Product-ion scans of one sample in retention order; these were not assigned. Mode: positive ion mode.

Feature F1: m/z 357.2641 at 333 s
m/z|Height
357.261|100
355.280|6
355.174|6
323.862|5
317.928|4
297.213|5
253.946|4
243.058|4
201.122|5
187.099|4
168.944|6
163.072|17
90.979|5
75.028|9

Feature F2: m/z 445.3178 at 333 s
m/z|Height
445.317|100
443.342|9
443.046|6
426.312|7
419.280|7
377.203|7
358.996|7
337.111|6
333.111|14
255.024|6
215.027|7
174.990|7
123.077|6
101.074|6

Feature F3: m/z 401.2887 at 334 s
m/z|Height
401.287|100
399.303|48
365.232|7
362.135|8
350.002|8
344.048|9
340.875|9
338.001|9
263.950|7
242.916|8
149.133|8
149.057|9
117.852|7
116.970|8

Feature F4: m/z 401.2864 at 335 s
m/z|Height
401.286|100
399.311|22
399.265|7
399.154|8
379.273|7
350.092|7
327.027|8
257.941|7
235.974|6
220.023|8
188.022|8
162.106|6
123.080|6
105.033|7

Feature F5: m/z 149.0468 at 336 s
m/z|Height
138.024|30
131.001|24
119.989|29
106.037|23
105.031|100

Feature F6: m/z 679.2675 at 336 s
m/z|Height
677.151|9
592.249|9
539.430|14
538.521|17
538.477|9
537.535|9
537.491|11
483.117|10
427.126|8
402.785|9
366.138|20
365.137|100
354.890|9
337.103|28

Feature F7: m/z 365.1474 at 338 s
m/z|Height
344.191|88
317.931|88
308.128|84
290.203|94
269.922|72
245.083|100
222.004|88
211.972|53
165.061|63
101.066|69

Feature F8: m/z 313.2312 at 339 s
m/z|Height
313.235|39
296.225|3
273.019|3
269.136|4
256.968|4
249.229|6
203.060|3
197.049|3
169.030|4
150.064|7
149.059|100
107.060|2
106.038|3
105.034|19

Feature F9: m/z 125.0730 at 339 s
m/z|Height
116.973|100
84.958|70

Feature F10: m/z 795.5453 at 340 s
m/z|Height
795.546|100
792.591|4
792.445|4
791.578|6
787.691|4
721.629|4
709.008|3
681.673|4
669.038|3
653.846|3
653.223|4
464.300|3
284.937|3
117.091|4

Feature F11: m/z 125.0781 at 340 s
m/z|Height
116.972|22
115.967|22
102.970|69
85.048|22
84.956|100
83.060|31

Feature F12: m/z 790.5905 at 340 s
m/z|Height
790.597|100
774.591|22
742.621|24
645.300|31
562.153|25
449.455|23
406.959|21
395.071|22
297.978|28
186.090|30
175.224|21
168.045|43
117.094|32
105.032|28

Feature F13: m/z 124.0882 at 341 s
m/z|Height
124.087|100
84.958|3
83.059|2

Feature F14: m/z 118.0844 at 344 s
m/z|Height
118.122|17
118.086|100

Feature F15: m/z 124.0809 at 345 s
m/z|Height
97.074|78
91.025|100
84.960|84
84.045|53
83.062|91

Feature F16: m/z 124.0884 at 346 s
m/z|Height
124.085|100
84.054|3
83.061|6

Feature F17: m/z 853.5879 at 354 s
m/z|Height
853.586|100
811.040|9
792.877|9
717.307|10
658.799|8
579.528|11
410.049|10
331.957|9
251.158|10
233.081|10
208.036|9
174.939|8
161.023|11
148.099|8

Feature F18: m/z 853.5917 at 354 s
m/z|Height
853.595|100
851.539|11
803.625|9
714.858|10
670.072|9
618.660|9
592.961|9
589.804|10
428.010|9
273.019|11
168.017|10
159.048|13
145.005|9
111.082|11

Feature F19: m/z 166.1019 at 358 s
m/z|Height
125.984|12
124.087|100
84.960|24
83.060|14

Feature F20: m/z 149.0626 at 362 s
m/z|Height
149.060|100
146.036|5
133.075|7
106.034|7
105.033|38
88.022|8
80.943|11

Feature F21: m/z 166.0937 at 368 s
m/z|Height
162.009|20
149.069|12
143.996|14
125.942|6
125.080|14
124.087|100
123.079|9
120.983|7
120.053|8
84.959|25
84.043|8
82.028|6

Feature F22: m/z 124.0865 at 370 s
m/z|Height
124.087|100
123.971|1
123.091|12
123.041|3

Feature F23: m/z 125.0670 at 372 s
m/z|Height
107.059|45
84.046|100
83.058|36

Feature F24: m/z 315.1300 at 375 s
m/z|Height
263.970|3
251.037|3
238.866|3
227.932|4
217.995|5
193.986|5
155.025|3
151.014|4
150.062|13
149.060|100
149.033|3
135.094|4
117.005|4
105.033|13

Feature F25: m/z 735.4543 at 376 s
m/z|Height
735.457|100
697.217|8
690.560|9
616.295|9
596.937|9
575.377|10
509.220|8
420.994|10
304.089|11
184.072|8
151.040|8
125.000|8
87.045|10
86.058|8

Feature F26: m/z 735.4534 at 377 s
m/z|Height
735.455|100
733.551|6
732.512|9
690.446|8
689.448|9
682.568|9
634.418|8
612.916|6
610.353|8
556.297|7
448.153|8
407.249|6
184.076|17
157.033|10

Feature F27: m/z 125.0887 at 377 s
m/z|Height
120.980|22
116.967|25
115.966|35
84.959|100
84.054|34

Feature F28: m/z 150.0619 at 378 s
m/z|Height
150.064|100
124.093|15
106.048|17
105.036|54

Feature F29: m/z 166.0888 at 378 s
m/z|Height
163.006|7
148.082|11
143.997|24
125.072|8
124.087|100
107.060|6
102.968|13
85.038|7
84.960|7
84.047|6
81.044|10

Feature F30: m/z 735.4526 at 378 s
m/z|Height
735.455|100
692.073|8
689.449|27
646.308|9
631.402|11
601.103|10
556.152|8
497.986|9
351.164|10
323.872|8
196.927|8
192.108|9
155.106|10
139.072|11

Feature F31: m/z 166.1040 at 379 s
m/z|Height
163.034|6
150.060|11
149.085|5
148.090|10
139.108|7
125.067|5
124.088|100
120.980|7
91.056|8
85.042|5
84.960|14

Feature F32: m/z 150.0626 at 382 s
m/z|Height
150.066|100
146.033|16
121.022|13
109.024|22
105.034|29
80.948|26

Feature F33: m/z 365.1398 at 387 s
m/z|Height
363.209|86
329.993|93
296.874|64
259.247|82
218.137|100
190.026|86
182.906|82
177.021|96
124.089|100
99.035|61

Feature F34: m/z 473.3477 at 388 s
m/z|Height
473.347|100
471.296|12
441.542|9
432.057|7
425.283|7
406.873|7
344.064|7
343.237|11
313.188|7
299.843|9
277.973|7
227.992|7
155.100|11
117.091|7

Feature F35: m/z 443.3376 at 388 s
m/z|Height
443.338|100
441.275|8
404.989|7
401.156|7
395.341|8
389.168|4
386.328|10
315.189|6
295.870|6
280.845|7
275.068|6
182.085|5
101.073|8

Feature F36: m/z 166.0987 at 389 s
m/z|Height
166.096|100
162.994|7
162.010|7
150.062|12
149.083|8
143.992|5
125.092|8
124.085|88
122.086|7
84.961|9
84.044|10

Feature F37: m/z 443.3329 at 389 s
m/z|Height
443.335|100
441.338|4
378.296|4
346.940|5
301.145|7
291.934|5
291.035|7
261.127|6
238.960|4
226.085|7
213.108|5
169.085|5
148.014|5

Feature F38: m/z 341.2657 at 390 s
m/z|Height
341.266|100
339.114|22
281.146|5
266.897|5
265.234|5
214.116|5
209.082|5
168.919|5
164.072|7
163.076|33
137.104|5
136.932|6
135.043|5
123.047|6

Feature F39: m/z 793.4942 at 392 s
m/z|Height
793.498|100
791.595|6
790.538|14
749.779|7
748.532|7
747.453|7
307.095|6
305.004|6
299.032|6
233.082|6
223.061|6
184.071|7
179.903|7
105.066|5

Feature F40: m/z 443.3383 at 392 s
m/z|Height
443.332|100
397.245|4
342.966|6
340.098|5
320.936|5
311.141|6
297.917|7
280.866|6
272.911|6
267.046|5
230.919|7
136.051|16
129.100|5
116.071|5

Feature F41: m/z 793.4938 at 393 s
m/z|Height
793.492|100
790.903|6
748.485|9
640.339|7
553.932|6
438.208|5
355.932|6
352.161|7
340.019|8
296.093|5
267.944|6
223.095|5
205.139|6
184.075|16

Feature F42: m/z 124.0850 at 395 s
m/z|Height
124.087|100
90.947|2
85.093|2
83.059|5

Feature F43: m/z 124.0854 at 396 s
m/z|Height
124.087|100
107.065|2
107.042|3
90.950|2
83.061|5

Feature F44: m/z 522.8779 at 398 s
m/z|Height
520.393|74
497.010|58
383.876|58
378.961|72
339.286|54
327.196|58
302.210|94
233.174|58
204.151|62
186.140|66
184.071|86
173.029|72
117.096|100
101.101|60

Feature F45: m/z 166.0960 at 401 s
m/z|Height
166.098|100
149.082|6
148.083|15
126.071|6
125.086|18
125.070|9
124.088|83
121.066|7
84.957|5
84.048|5
82.026|4

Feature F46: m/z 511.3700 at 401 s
m/z|Height
370.360|25
369.357|75
365.139|13
361.792|8
343.234|7
257.225|13
246.231|8
175.035|8
149.130|9
147.118|11
142.026|100
119.083|12
109.103|9
107.081|7

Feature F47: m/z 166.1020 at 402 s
m/z|Height
148.082|14
145.043|14
144.015|14
125.088|13
124.088|100
84.959|10

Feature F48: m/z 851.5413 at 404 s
m/z|Height
851.536|100
848.614|11
848.555|6
847.583|7
806.498|4
805.530|16
769.240|4
764.840|5
665.400|4
337.112|7
282.281|5
270.101|4
135.100|5
128.955|4

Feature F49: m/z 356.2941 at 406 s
m/z|Height
354.371|70
354.320|100
354.218|41
354.171|57
331.301|96
331.098|43
328.100|43
321.279|59
304.863|76
285.056|41
194.854|57
154.944|48
100.063|50
89.061|43

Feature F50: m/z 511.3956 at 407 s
m/z|Height
370.357|6
369.354|32
354.319|5
341.306|5
312.903|5
175.147|9
161.135|10
149.128|8
147.118|15
142.026|100
135.113|10
121.099|5
97.100|5
89.063|5

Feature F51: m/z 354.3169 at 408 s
m/z|Height
354.313|100
336.254|55
332.311|37
318.326|43
311.895|51
288.922|39
285.952|47
217.126|53
217.078|47
214.073|39
175.115|39
135.084|35
132.099|39
95.020|69

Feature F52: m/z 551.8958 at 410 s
m/z|Height
486.821|48
465.342|40
449.735|47
412.850|40
283.257|40
273.186|42
248.866|52
233.187|52
233.029|48
224.992|50
190.974|44
186.122|44
117.089|100
101.091|40

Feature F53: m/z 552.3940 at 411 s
m/z|Height
543.892|100
485.156|41
455.119|47
444.293|38
337.125|46
291.218|46
244.172|50
244.148|46
233.178|100
186.118|47
179.074|47
140.066|43
117.094|96
99.081|68

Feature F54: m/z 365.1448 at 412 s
m/z|Height
341.363|53
341.278|59
317.257|72
226.955|56
175.001|66
158.969|53
125.083|66
125.029|59
115.048|100

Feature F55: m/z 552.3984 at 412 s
m/z|Height
550.834|36
543.389|42
526.862|45
477.160|38
456.380|48
437.194|42
433.719|36
337.099|42
186.124|38
185.994|73
185.129|39
175.139|100
125.050|45
100.986|38

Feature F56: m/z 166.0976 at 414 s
m/z|Height
166.096|100
151.005|5
148.075|5
140.085|4
126.074|7
125.082|6
124.087|62
123.044|6
115.964|4
86.041|6
84.961|13

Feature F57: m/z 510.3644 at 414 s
m/z|Height
409.236|7
395.221|6
370.353|15
369.349|28
365.128|7
339.293|8
337.103|7
325.271|6
179.181|10
175.150|7
148.119|5
143.028|10
142.028|100
81.034|5

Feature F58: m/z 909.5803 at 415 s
m/z|Height
909.575|100
907.020|11
906.640|16
905.635|7
865.596|8
748.475|9
632.106|8
514.030|7
377.901|8
358.972|9
337.102|13
158.963|9
133.088|7
87.045|16

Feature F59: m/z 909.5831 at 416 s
m/z|Height
909.584|100
906.651|8
906.571|7
905.634|28
890.720|8
868.979|7
814.843|7
808.546|8
779.166|7
495.292|7
385.184|7
337.113|10
285.329|8
190.019|6

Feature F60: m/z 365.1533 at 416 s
m/z|Height
363.216|32
362.179|33
322.174|32
303.204|51
303.148|28
265.142|28
233.113|42
226.949|100
213.043|46
185.087|42
168.038|28
128.958|44
87.042|49

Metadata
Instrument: impact
Method: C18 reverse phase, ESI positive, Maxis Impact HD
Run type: blank
Data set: Malawi Legume Study
